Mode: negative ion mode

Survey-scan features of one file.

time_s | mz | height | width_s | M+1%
490 | 168.838 | 2.3e1 | 7 | -
490 | 161.866 | 1.4e1 | 6 | -
490 | 205.841 | 7.1e0 | 5 | -
492 | 174.826 | 1.1e1 | 4 | -
492 | 134.987 | 1.0e1 | 10 | -
492 | 162.987 | 7.6e0 | 4 | -
493 | 118.994 | 1.0e1 | 3 | -
493 | 100.931 | 1.6e1 | 4 | -
493 | 159.867 | 1.0e1 | 6 | -
494 | 103.921 | 1.3e1 | 10 | -
494 | 164.836 | 8.1e0 | 3 | -
494 | 197.810 | 3.1e1 | 7 | -
495 | 127.872 | 2.6e1 | 13 | -
495 | 102.950 | 2.3e1 | 11 | -
495 | 174.832 | 1.6e1 | 4 | -
495 | 151.877 | 8.9e0 | 4 | -
496 | 199.855 | 8.7e0 | 6 | -
496 | 117.926 | 2.0e1 | 10 | -
496 | 206.973 | 1.0e1 | 10 | -
497 | 534.104 | 8.1e0 | 4 | -
498 | 162.842 | 3.2e1 | 6 | -
498 | 115.916 | 2.7e1 | 6 | -
498 | 173.875 | 9.1e0 | 4 | -
498 | 137.008 | 3.7e1 | 11 | -
499 | 114.936 | 1.1e1 | 4 | -
499 | 163.852 | 1.1e1 | 4 | -
499 | 122.896 | 1.1e1 | 3 | -
499 | 176.840 | 1.0e1 | 6 | -
499 | 134.890 | 9.6e0 | 5 | -
500 | 125.877 | 4.0e1 | 5 | -
500 | 103.917 | 1.6e1 | 9 | -
500 | 172.832 | 3.3e1 | 7 | -
501 | 129.874 | 8.1e0 | 7 | -
501 | 159.870 | 1.6e1 | 4 | -
501 | 174.831 | 1.6e1 | 3 | -
502 | 115.920 | 2.6e1 | 8 | -
502 | 162.837 | 2.5e1 | 5 | -
502 | 170.836 | 3.6e1 | 5 | -
502 | 118.926 | 6.2e0 | 4 | -
503 | 157.866 | 7.1e0 | 6 | -
503 | 125.925 | 7.1e0 | 5 | -
504 | 183.018 | 1.2e1 | 5 | -
505 | 207.837 | 9.1e0 | 6 | -
505 | 137.009 | 4.6e1 | 17 | -
505 | 125.873 | 3.7e1 | 29 | -
505 | 103.922 | 1.2e1 | 5 | -
506 | 117.926 | 1.9e1 | 7 | -
506 | 160.843 | 3.4e1 | 17 | -
506 | 174.880 | 7.8e0 | 3 | -
506 | 178.976 | 7.1e0 | 5 | -
507 | 102.951 | 3.2e1 | 10 | -
507 | 118.996 | 7.1e0 | 6 | -
507 | 127.870 | 3.0e1 | 18 | -
507 | 134.889 | 1.1e1 | 5 | -
508 | 168.835 | 2.5e1 | 4 | -
508 | 183.012 | 1.3e1 | 6 | -
509 | 163.863 | 1.1e1 | 5 | -
511 | 141.866 | 1.2e1 | 3 | -
511 | 262.861 | 1.0e1 | 5 | -
512 | 511.256 | 9.1e0 | 6 | -
513 | 157.864 | 7.1e0 | 4 | -
513 | 101.937 | 9.0e0 | 9 | -
514 | 115.921 | 3.1e1 | 12 | -
514 | 100.931 | 1.5e1 | 5 | -
514 | 170.835 | 3.8e1 | 9 | -
516 | 183.005 | 1.0e1 | 4 | -
517 | 168.838 | 2.1e1 | 7 | -
517 | 164.840 | 1.4e1 | 5 | -
517 | 180.865 | 8.1e0 | 6 | -
517 | 172.833 | 3.0e1 | 7 | -
517 | 134.989 | 7.5e0 | 5 | -
518 | 100.935 | 1.2e1 | 4 | -
518 | 118.924 | 9.1e0 | 7 | -
518 | 114.930 | 8.4e0 | 3 | -
519 | 161.866 | 1.7e1 | 4 | -
520 | 141.871 | 1.3e1 | 6 | -
520 | 162.989 | 9.1e0 | 5 | -
520 | 197.809 | 4.0e1 | 21 | -
520 | 162.839 | 3.5e1 | 21 | -
521 | 143.867 | 1.2e1 | 4 | -
521 | 134.987 | 8.1e0 | 6 | -
521 | 195.809 | 2.9e1 | 7 | -
521 | 135.900 | 8.1e0 | 7 | -
522 | 103.922 | 1.5e1 | 6 | -
522 | 160.843 | 3.3e1 | 9 | -
522 | 129.862 | 8.9e0 | 2 | -
522 | 122.896 | 7.6e0 | 9 | -
522 | 179.840 | 7.1e0 | 4 | -
523 | 170.836 | 3.5e1 | 6 | -
523 | 136.875 | 9.1e0 | 4 | -
523 | 163.843 | 7.5e0 | 4 | -
524 | 183.018 | 1.2e1 | 4 | -
525 | 206.977 | 1.3e1 | 4 | -
525 | 122.890 | 7.1e0 | 3 | -
526 | 102.949 | 2.5e1 | 29 | -
526 | 146.935 | 1.5e1 | 5 | -
526 | 117.928 | 2.5e1 | 17 | -
526 | 180.854 | 8.1e0 | 3 | -
527 | 197.809 | 4.5e1 | 4 | -
527 | 141.867 | 1.5e1 | 7 | -
527 | 170.834 | 3.9e1 | 13 | -
527 | 159.862 | 1.2e1 | 4 | -
528 | 145.930 | 1.7e1 | 7 | -
528 | 447.137 | 1.2e1 | 5 | -
528 | 161.881 | 1.1e1 | 4 | -
528 | 160.844 | 4.2e1 | 7 | -
528 | 172.835 | 3.2e1 | 4 | -
528 | 199.804 | 2.5e1 | 8 | -
529 | 195.808 | 3.6e1 | 5 | -
529 | 134.993 | 8.7e0 | 3 | -
529 | 123.904 | 7.1e0 | 6 | -
530 | 134.894 | 1.8e1 | 6 | -
530 | 103.917 | 1.5e1 | 11 | -
530 | 195.812 | 3.6e1 | 7 | -
531 | 197.812 | 4.4e1 | 8 | -
531 | 125.874 | 4.2e1 | 31 | -
531 | 117.931 | 2.0e1 | 3 | -
531 | 114.934 | 1.2e1 | 5 | -
531 | 218.873 | 1.2e1 | 3 | -
531 | 178.974 | 9.1e0 | 2 | -
532 | 162.840 | 4.4e1 | 10 | -
532 | 161.860 | 1.5e1 | 7 | -
533 | 135.898 | 1.1e1 | 6 | -
534 | 160.840 | 3.2e1 | 7 | -
534 | 122.894 | 1.2e1 | 4 | -
534 | 163.852 | 1.2e1 | 5 | -
535 | 138.868 | 8.6e0 | 9 | -
536 | 168.838 | 2.9e1 | 14 | -
536 | 528.091 | 1.4e1 | 3 | -
536 | 172.831 | 4.5e1 | 12 | -
537 | 521.068 | 1.7e1 | 4 | -
537 | 183.016 | 1.2e1 | 5 | -
537 | 556.011 | 1.2e1 | 4 | -
538 | 145.933 | 1.2e1 | 5 | -
538 | 162.984 | 7.9e0 | 7 | -
538 | 123.901 | 7.1e0 | 4 | -
538 | 146.934 | 1.2e1 | 8 | -
538 | 134.985 | 1.1e1 | 4 | -
540 | 168.839 | 2.7e1 | 5 | -
540 | 115.918 | 3.0e1 | 5 | -
541 | 100.930 | 1.7e1 | 4 | -
541 | 183.013 | 1.3e1 | 6 | -
542 | 197.807 | 3.7e1 | 7 | -
542 | 141.871 | 1.1e1 | 6 | -
543 | 528.095 | 1.3e1 | 4 | -
543 | 136.875 | 1.4e1 | 3 | -
544 | 520.063 | 2.9e1 | 7 | -
544 | 173.878 | 1.3e1 | 6 | -
545 | 531.094 | 4.3e1 | 7 | -
545 | 676.021 | 1.1e1 | 5 | -
545 | 531.087 | 4.7e1 | 8 | -
545 | 510.022 | 1.9e1 | 4 | -
545 | 159.870 | 1.9e1 | 6 | -
545 | 221.154 | 1.7e1 | 4 | -
545 | 145.931 | 9.1e0 | 4 | -
545 | 134.982 | 8.1e0 | 4 | -
546 | 170.832 | 5.1e1 | 11 | -
546 | 293.180 | 1.8e1 | 6 | -
546 | 199.803 | 1.6e1 | 7 | -
546 | 161.862 | 1.5e1 | 5 | -
546 | 677.989 | 1.0e1 | 6 | -
547 | 162.842 | 3.3e1 | 14 | -
547 | 520.055 | 2.9e1 | 4 | -
547 | 118.932 | 7.0e0 | 2 | -
548 | 168.835 | 3.5e1 | 12 | -
548 | 157.860 | 1.1e1 | 6 | -
549 | 102.947 | 2.6e1 | 11 | -
549 | 216.852 | 7.1e0 | 3 | -
549 | 134.895 | 1.1e1 | 9 | -
549 | 178.870 | 1.0e1 | 5 | -
550 | 143.869 | 9.1e0 | 3 | -
550 | 117.928 | 2.0e1 | 12 | -
552 | 520.062 | 2.4e1 | 8 | -
552 | 183.014 | 1.1e1 | 7 | -
553 | 172.829 | 4.3e1 | 17 | -
553 | 100.929 | 2.1e1 | 5 | -
553 | 125.927 | 6.8e0 | 2 | -
554 | 141.868 | 1.9e1 | 5 | -
554 | 510.038 | 1.3e1 | 3 | -
554 | 206.975 | 9.1e0 | 4 | -
554 | 137.009 | 3.8e1 | 8 | -
554 | 101.942 | 9.1e0 | 6 | -
555 | 293.169 | 1.7e1 | 6 | -
555 | 162.985 | 8.1e0 | 3 | -
555 | 123.896 | 1.2e1 | 6 | -
556 | 146.940 | 1.5e1 | 4 | -
557 | 170.833 | 5.1e1 | 19 | -
557 | 187.859 | 1.0e1 | 3 | -
557 | 115.920 | 3.5e1 | 31 | -
558 | 172.832 | 4.4e1 | 34 | -
558 | 157.860 | 8.1e0 | 6 | -
559 | 117.925 | 2.2e1 | 3 | -
559 | 159.864 | 2.0e1 | 5 | -
559 | 138.870 | 9.1e0 | 13 | -
560 | 102.951 | 2.1e1 | 7 | -
560 | 229.016 | 7.4e0 | 3 | -
560 | 143.861 | 6.1e0 | 6 | -
560 | 510.031 | 1.5e1 | 4 | -
560 | 103.919 | 1.2e1 | 9 | -
560 | 114.932 | 8.1e0 | 6 | -
561 | 197.811 | 4.6e1 | 5 | -
561 | 531.089 | 3.3e1 | 5 | -
561 | 141.871 | 1.0e1 | 4 | -
562 | 174.828 | 2.5e1 | 4 | -
562 | 134.990 | 9.1e0 | 5 | -
562 | 221.158 | 1.3e1 | 5 | -
563 | 125.875 | 4.1e1 | 24 | -
564 | 127.872 | 2.9e1 | 18 | -
565 | 163.846 | 1.4e1 | 4 | -
565 | 162.984 | 1.1e1 | 5 | -
565 | 118.989 | 6.9e0 | 5 | -
566 | 102.947 | 2.7e1 | 6 | -
566 | 182.858 | 9.5e0 | 4 | -
566 | 145.928 | 1.6e1 | 5 | -
566 | 316.729 | 9.1e0 | 4 | -
567 | 134.896 | 1.1e1 | 4 | -
567 | 136.869 | 1.0e1 | 3 | -
567 | 236.105 | 2.4e1 | 10 | -
568 | 178.866 | 1.0e1 | 7 | -
568 | 122.894 | 1.1e1 | 3 | -
569 | 146.933 | 1.5e1 | 5 | -
569 | 368.978 | 2.8e1 | 10 | -
569 | 100.929 | 2.0e1 | 9 | -
570 | 161.867 | 2.2e1 | 3 | -
570 | 293.171 | 1.3e1 | 3 | -
570 | 195.810 | 5.2e1 | 15 | -
572 | 197.807 | 6.0e1 | 24 | -
572 | 146.938 | 1.2e1 | 4 | -
573 | 174.830 | 2.2e1 | 4 | -
573 | 134.990 | 1.2e1 | 7 | -
573 | 145.933 | 8.3e0 | 4 | -
574 | 164.835 | 1.9e1 | 4 | -
574 | 129.867 | 1.1e1 | 11 | -
575 | 157.862 | 1.1e1 | 5 | -
575 | 122.893 | 7.1e0 | 4 | -
576 | 102.950 | 2.2e1 | 4 | -
577 | 171.865 | 6.5e0 | 3 | -
577 | 118.990 | 7.9e0 | 5 | -
578 | 129.871 | 7.7e0 | 3 | -
578 | 314.724 | 7.1e0 | 3 | -
578 | 197.806 | 5.4e1 | 3 | -
578 | 160.842 | 5.1e1 | 21 | -
578 | 137.008 | 3.5e1 | 24 | -
579 | 159.874 | 1.8e1 | 2 | -
579 | 161.871 | 1.6e1 | 4 | -
579 | 145.929 | 1.5e1 | 5 | -
579 | 339.199 | 1.1e1 | 5 | -
579 | 103.916 | 9.1e0 | 4 | -
579 | 170.834 | 5.6e1 | 11 | -
579 | 153.879 | 6.9e0 | 5 | -
580 | 183.012 | 9.1e0 | 3 | -
580 | 118.930 | 6.3e0 | 9 | -
581 | 102.948 | 2.1e1 | 20 | -
581 | 195.811 | 5.5e1 | 6 | -
581 | 174.828 | 2.5e1 | 7 | -
581 | 177.853 | 1.1e1 | 5 | -
582 | 241.798 | 6.9e0 | 5 | -
582 | 168.835 | 3.4e1 | 8 | -
582 | 164.837 | 2.0e1 | 9 | -
582 | 101.940 | 1.2e1 | 7 | -
582 | 151.875 | 7.1e0 | 5 | -
583 | 138.870 | 1.2e1 | 6 | -
583 | 122.892 | 9.1e0 | 14 | -
583 | 168.983 | 8.1e0 | 9 | -
584 | 134.891 | 1.9e1 | 3 | -
584 | 136.872 | 1.2e1 | 4 | -
584 | 199.804 | 4.4e1 | 3 | -
584 | 143.864 | 9.1e0 | 4 | -
585 | 160.840 | 4.5e1 | 4 | -
587 | 368.977 | 2.2e1 | 3 | -
587 | 168.990 | 1.1e1 | 6 | -
588 | 485.275 | 1.0e1 | 4 | -
588 | 135.903 | 7.1e0 | 6 | -
588 | 137.009 | 3.3e1 | 14 | -
588 | 159.869 | 1.4e1 | 9 | -
588 | 134.987 | 8.3e0 | 13 | -
589 | 118.998 | 7.1e0 | 3 | -
589 | 127.870 | 3.2e1 | 33 | -
589 | 168.835 | 3.2e1 | 5 | -
589 | 114.930 | 8.1e0 | 11 | -
590 | 141.868 | 1.6e1 | 18 | -
590 | 395.239 | 8.4e0 | 3 | -
591 | 195.810 | 5.2e1 | 8 | -
591 | 134.896 | 1.5e1 | 6 | -
591 | 118.935 | 9.1e0 | 3 | -
592 | 160.841 | 5.9e1 | 18 | -
592 | 145.931 | 1.5e1 | 6 | -
592 | 117.929 | 2.5e1 | 4 | -
593 | 172.835 | 4.1e1 | 4 | -
593 | 206.970 | 9.1e0 | 4 | -
593 | 115.921 | 3.9e1 | 23 | -
595 | 177.845 | 1.2e1 | 5 | -
595 | 159.871 | 1.1e1 | 8 | -
595 | 153.868 | 7.1e0 | 2 | -
596 | 178.978 | 7.1e0 | 5 | -
597 | 136.877 | 2.4e1 | 5 | -
597 | 118.924 | 7.3e0 | 5 | -
597 | 101.926 | 7.1e0 | 7 | -
598 | 172.830 | 5.2e1 | 16 | -
598 | 168.834 | 3.3e1 | 5 | -
598 | 173.875 | 8.1e0 | 4 | -
598 | 143.860 | 6.1e0 | 5 | -
599 | 183.014 | 1.5e1 | 6 | -
599 | 201.805 | 1.3e1 | 3 | -
599 | 162.983 | 7.1e0 | 5 | -
600 | 137.006 | 3.5e1 | 7 | -
600 | 141.866 | 1.9e1 | 5 | -
600 | 122.896 | 8.1e0 | 8 | -
601 | 164.835 | 1.6e1 | 4 | -
602 | 174.828 | 2.7e1 | 16 | -
602 | 163.869 | 9.7e0 | 4 | -
602 | 171.834 | 8.1e0 | 4 | -
602 | 178.862 | 7.1e0 | 8 | -
603 | 195.811 | 5.9e1 | 16 | -
604 | 161.857 | 1.4e1 | 6 | -
604 | 199.806 | 3.9e1 | 18 | -
604 | 136.872 | 1.5e1 | 4 | -
605 | 100.926 | 1.2e1 | 3 | -
605 | 485.284 | 1.1e1 | 5 | -
605 | 159.867 | 1.4e1 | 20 | -
606 | 172.829 | 5.1e1 | 6 | -
606 | 102.948 | 1.8e1 | 11 | -
606 | 160.842 | 5.7e1 | 19 | -
606 | 177.847 | 1.4e1 | 5 | -
607 | 207.834 | 8.0e0 | 3 | -
607 | 153.874 | 9.1e0 | 9 | -
608 | 103.915 | 7.1e0 | 4 | -
608 | 170.831 | 4.8e1 | 4 | -
608 | 117.927 | 2.5e1 | 9 | -
608 | 176.846 | 1.0e1 | 5 | -
609 | 178.982 | 9.1e0 | 4 | -
609 | 195.810 | 5.5e1 | 5 | -
609 | 157.867 | 7.1e0 | 6 | -
610 | 178.864 | 9.8e0 | 5 | -
610 | 205.841 | 6.6e0 | 5 | -
611 | 197.811 | 5.6e1 | 3 | -
611 | 297.737 | 9.1e0 | 2 | -
612 | 172.830 | 4.9e1 | 15 | -
612 | 122.897 | 9.0e0 | 4 | -
613 | 135.899 | 8.1e0 | 10 | -
613 | 141.866 | 1.5e1 | 4 | -
613 | 405.270 | 1.3e1 | 4 | -
614 | 100.934 | 1.2e1 | 6 | -
614 | 143.863 | 1.0e1 | 8 | -
614 | 199.861 | 7.1e0 | 3 | -
615 | 199.805 | 4.2e1 | 9 | -
615 | 137.007 | 3.9e1 | 10 | -
615 | 159.872 | 1.6e1 | 10 | -
615 | 145.932 | 8.1e0 | 9 | -
616 | 163.857 | 1.5e1 | 4 | -
616 | 134.886 | 2.7e1 | 6 | -
616 | 339.191 | 9.1e0 | 4 | -
617 | 177.842 | 1.4e1 | 6 | -
617 | 112.985 | 8.1e0 | 13 | -
617 | 195.809 | 5.4e1 | 7 | -
617 | 168.838 | 4.4e1 | 12 | -
618 | 183.013 | 1.6e1 | 4 | -
618 | 146.936 | 1.5e1 | 5 | -
618 | 114.928 | 1.1e1 | 7 | -
618 | 162.987 | 8.1e0 | 7 | -
618 | 179.836 | 7.8e0 | 7 | -
618 | 117.929 | 1.8e1 | 16 | -
619 | 102.950 | 1.9e1 | 17 | -
621 | 122.889 | 1.0e1 | 6 | -
621 | 101.937 | 7.1e0 | 10 | -
621 | 160.843 | 5.6e1 | 8 | -
621 | 134.988 | 1.6e1 | 5 | -
623 | 125.873 | 4.9e1 | 59 | -
623 | 103.920 | 1.2e1 | 10 | -
623 | 151.872 | 1.1e1 | 6 | -
623 | 265.149 | 1.0e1 | 4 | -
623 | 183.015 | 1.1e1 | 3 | -
624 | 170.833 | 5.7e1 | 15 | -
624 | 195.810 | 6.0e1 | 11 | -
625 | 127.868 | 2.6e1 | 3 | -
625 | 178.975 | 7.8e0 | 4 | -
625 | 138.873 | 1.5e1 | 4 | -
625 | 159.875 | 8.7e0 | 7 | -
625 | 129.867 | 8.1e0 | 5 | -
626 | 199.805 | 4.5e1 | 18 | -
626 | 137.008 | 3.7e1 | 9 | -
626 | 141.869 | 1.9e1 | 6 | -
627 | 122.898 | 9.1e0 | 2 | -
627 | 207.832 | 7.1e0 | 7 | -
628 | 174.831 | 2.2e1 | 9 | -
628 | 101.931 | 8.0e0 | 9 | -
628 | 206.973 | 7.0e0 | 4 | -
629 | 201.798 | 1.1e1 | 12 | -
629 | 162.982 | 9.5e0 | 8 | -
630 | 183.014 | 1.2e1 | 6 | -
630 | 163.856 | 1.4e1 | 3 | -
630 | 177.850 | 1.0e1 | 2 | -
631 | 164.835 | 2.4e1 | 20 | -
631 | 179.840 | 8.1e0 | 4 | -
631 | 145.931 | 1.1e1 | 4 | -
631 | 112.985 | 7.1e0 | 5 | -
632 | 127.871 | 3.1e1 | 21 | -
632 | 136.872 | 1.4e1 | 6 | -
632 | 128.877 | 7.1e0 | 8 | -
632 | 134.992 | 9.1e0 | 4 | -
